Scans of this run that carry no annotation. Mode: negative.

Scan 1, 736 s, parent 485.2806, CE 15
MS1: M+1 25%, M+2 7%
x <- c(96.9597, 97.9494, 122.9753, 124.9731, 212.0355, 298.9106, 390.2647, 433.9564, 458.9440, 485.2809)
h <- c(0.03, 0.01, 0.01, 0.02, 0.01, 0.01, 0.02, 0.01, 0.02, 1.00)

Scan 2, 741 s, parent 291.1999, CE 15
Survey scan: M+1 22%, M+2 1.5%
x <- c(79.9560, 96.9594, 165.0313, 188.1133, 278.9126, 291.2001)
h <- c(0.14, 0.26, 0.03, 0.07, 0.02, 1.00)

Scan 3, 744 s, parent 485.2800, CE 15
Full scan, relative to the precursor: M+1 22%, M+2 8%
x <- c(96.9607, 167.0009, 195.8413, 240.7760, 255.0578, 284.7825, 315.0798, 319.3134, 366.9472, 485.2801)
h <- c(0.03, 0.01, 0.01, 0.01, 0.01, 0.01, 0.01, 0.01, 0.01, 1.00)

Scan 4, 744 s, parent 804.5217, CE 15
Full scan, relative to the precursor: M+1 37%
x <- c(203.1828, 255.2354, 281.2490, 282.2545, 301.2140, 302.2159, 744.5386, 744.5552, 745.5552, 804.5157)
h <- c(0.11, 0.27, 1.00, 0.37, 0.34, 0.11, 0.21, 0.79, 0.46, 0.77)

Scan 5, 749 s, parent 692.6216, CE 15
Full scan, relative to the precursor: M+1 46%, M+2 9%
x <- c(237.2224, 255.2355, 347.3339, 365.3442, 390.3751, 391.3798, 646.6169, 647.6188, 648.6260, 692.6190)
h <- c(0.08, 0.09, 0.12, 0.05, 0.25, 0.06, 1.00, 0.60, 0.07, 0.12)

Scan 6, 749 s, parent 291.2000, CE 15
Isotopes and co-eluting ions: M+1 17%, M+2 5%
x <- c(63.9617, 96.9596, 165.0208, 167.9920, 193.0522, 291.2005)
h <- c(0.03, 0.16, 0.04, 0.02, 0.03, 1.00)

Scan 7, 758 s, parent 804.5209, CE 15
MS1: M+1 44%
x <- c(255.2309, 255.2392, 279.2339, 281.2496, 283.2428, 301.2150, 327.2345, 328.2399, 744.5599, 804.5212)
h <- c(0.20, 0.07, 0.03, 0.19, 0.09, 0.08, 0.18, 0.05, 0.12, 1.00)

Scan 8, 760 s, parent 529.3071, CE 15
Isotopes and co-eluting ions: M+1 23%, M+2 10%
x <- c(96.9599, 439.0573, 457.4369, 472.9995, 529.3074)
h <- c(0.03, 0.01, 0.01, 0.01, 1.00)

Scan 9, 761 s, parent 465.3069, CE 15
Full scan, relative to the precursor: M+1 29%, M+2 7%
x <- c(96.9604, 98.9555, 265.7933, 273.2237, 276.3073, 283.2667, 353.9451, 368.4038, 418.3610, 465.3061)
h <- c(0.14, 0.02, 0.02, 0.01, 0.02, 0.03, 0.01, 0.01, 0.03, 1.00)

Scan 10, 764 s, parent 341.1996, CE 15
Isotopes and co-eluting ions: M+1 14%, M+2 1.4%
x <- c(119.0498, 120.0529, 170.0055, 183.0121, 184.0152, 185.0081, 185.0205, 197.0284, 198.0344, 341.1972)
h <- c(0.22, 0.13, 0.05, 0.65, 0.72, 0.49, 0.12, 0.05, 0.08, 1.00)

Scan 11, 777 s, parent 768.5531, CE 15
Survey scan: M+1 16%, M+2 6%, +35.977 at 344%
x <- c(259.2466, 260.2427, 279.2354, 283.2627, 283.2687, 284.2680, 303.2338, 304.2383, 305.2492, 768.5511)
h <- c(0.11, 0.10, 0.17, 0.52, 0.28, 0.37, 0.76, 0.70, 0.72, 1.00)

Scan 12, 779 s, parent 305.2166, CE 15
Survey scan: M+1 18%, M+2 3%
x <- c(79.9576, 96.9596, 98.9632, 177.0451, 177.1375, 238.2236, 258.0241, 273.9203, 290.0717, 305.2164)
h <- c(0.07, 0.14, 0.01, 0.02, 0.01, 0.01, 0.01, 0.01, 0.01, 1.00)

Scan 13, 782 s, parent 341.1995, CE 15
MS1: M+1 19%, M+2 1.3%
x <- c(119.0500, 120.0534, 170.0052, 183.0126, 184.0156, 185.0084, 185.0199, 186.0116, 199.0244, 341.2003)
h <- c(0.11, 0.07, 0.02, 0.49, 0.54, 0.42, 0.06, 0.05, 0.03, 1.00)

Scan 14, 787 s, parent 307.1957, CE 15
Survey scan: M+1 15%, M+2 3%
x <- c(79.9567, 96.9603, 98.9558, 125.1233, 166.2005, 176.9223, 183.0119, 195.0085, 274.2919, 307.1962)
h <- c(0.02, 0.28, 0.02, 0.01, 0.02, 0.01, 0.08, 0.01, 0.01, 1.00)

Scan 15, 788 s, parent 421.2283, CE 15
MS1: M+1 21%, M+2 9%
x <- c(127.1126, 183.0146, 196.0176, 227.1284, 279.0714, 301.2567, 337.2018, 339.1975, 362.1971, 421.2280)
h <- c(0.03, 0.11, 0.04, 0.10, 0.03, 0.03, 0.07, 0.22, 0.04, 1.00)

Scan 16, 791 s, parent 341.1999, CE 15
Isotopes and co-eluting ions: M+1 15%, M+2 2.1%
x <- c(119.0497, 120.0540, 170.0049, 172.0003, 183.0124, 184.0155, 185.0085, 186.0119, 240.0806, 341.1978)
h <- c(0.16, 0.12, 0.05, 0.05, 0.88, 0.78, 0.67, 0.07, 0.03, 1.00)

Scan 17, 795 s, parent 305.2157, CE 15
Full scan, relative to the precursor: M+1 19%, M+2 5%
x <- c(79.9553, 90.0851, 96.9604, 117.9409, 173.1049, 195.0124, 198.1210, 239.2479, 249.0913, 305.2154)
h <- c(0.02, 0.01, 0.14, 0.01, 0.01, 0.01, 0.01, 0.01, 0.01, 1.00)

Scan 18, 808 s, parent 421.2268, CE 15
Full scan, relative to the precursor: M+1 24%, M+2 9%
x <- c(80.9650, 103.9415, 105.9706, 152.9939, 153.0009, 272.0778, 284.2702, 297.2192, 339.1988, 421.2253)
h <- c(0.18, 0.06, 0.07, 0.11, 0.06, 0.06, 0.08, 0.11, 0.27, 1.00)

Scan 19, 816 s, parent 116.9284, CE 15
x <- c(94.8900, 99.9254, 100.1322, 116.9282)
h <- c(0.35, 1.00, 0.33, 0.96)

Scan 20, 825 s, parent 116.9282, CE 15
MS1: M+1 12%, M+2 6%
x <- c(116.9274)
h <- c(1.00)

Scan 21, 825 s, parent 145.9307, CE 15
x <- c(129.2963)
h <- c(1.00)

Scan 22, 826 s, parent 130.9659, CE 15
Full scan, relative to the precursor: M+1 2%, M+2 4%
x <- c(78.1022)
h <- c(1.00)

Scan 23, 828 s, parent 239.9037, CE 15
x <- c(86.9766, 102.9698, 130.9662, 132.9046, 132.9093, 146.9596, 147.8926, 148.9018, 150.9150, 207.8617)
h <- c(0.23, 0.15, 0.16, 0.61, 0.21, 0.21, 0.15, 0.20, 1.00, 0.31)

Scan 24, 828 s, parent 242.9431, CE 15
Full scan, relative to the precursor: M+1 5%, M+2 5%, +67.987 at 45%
x <- c(55.0664, 130.9660, 134.9055, 145.8974, 151.9046, 161.0477, 174.9561, 207.8580, 208.8581, 208.8682)
h <- c(0.42, 1.00, 0.27, 0.26, 0.30, 0.31, 0.28, 0.61, 0.71, 0.41)

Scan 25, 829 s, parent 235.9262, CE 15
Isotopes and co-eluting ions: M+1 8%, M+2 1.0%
x <- c(101.9387, 102.9489, 131.8960, 143.8978, 146.9371, 148.9196, 173.8763, 216.8606, 219.8529, 220.8604)
h <- c(0.93, 0.95, 0.64, 1.00, 0.52, 0.64, 0.57, 0.50, 0.52, 0.66)

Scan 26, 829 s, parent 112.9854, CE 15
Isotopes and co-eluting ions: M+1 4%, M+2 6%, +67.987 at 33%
x <- c(80.1714)
h <- c(1.00)

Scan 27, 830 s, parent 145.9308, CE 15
x <- c(55.8135, 56.5351, 79.3289, 83.8317, 127.9850, 128.2367, 136.3262, 141.3655)
h <- c(0.70, 0.28, 1.00, 0.50, 0.74, 0.53, 0.53, 0.45)

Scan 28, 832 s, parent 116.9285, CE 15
x <- c(64.8627, 93.0369, 99.9253, 116.9289)
h <- c(0.21, 0.53, 0.49, 1.00)

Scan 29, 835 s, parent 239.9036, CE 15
x <- c(76.9703, 131.8964, 131.9075, 132.9049, 149.9050, 150.9153, 162.8953, 175.9495, 207.8572, 233.8870)
h <- c(0.13, 0.14, 0.19, 0.57, 0.24, 1.00, 0.13, 0.11, 0.16, 0.14)

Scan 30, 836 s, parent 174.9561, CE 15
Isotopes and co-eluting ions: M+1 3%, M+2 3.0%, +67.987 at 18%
x <- c(86.9768)
h <- c(1.00)

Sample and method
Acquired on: Waters SYNAPT G2-S
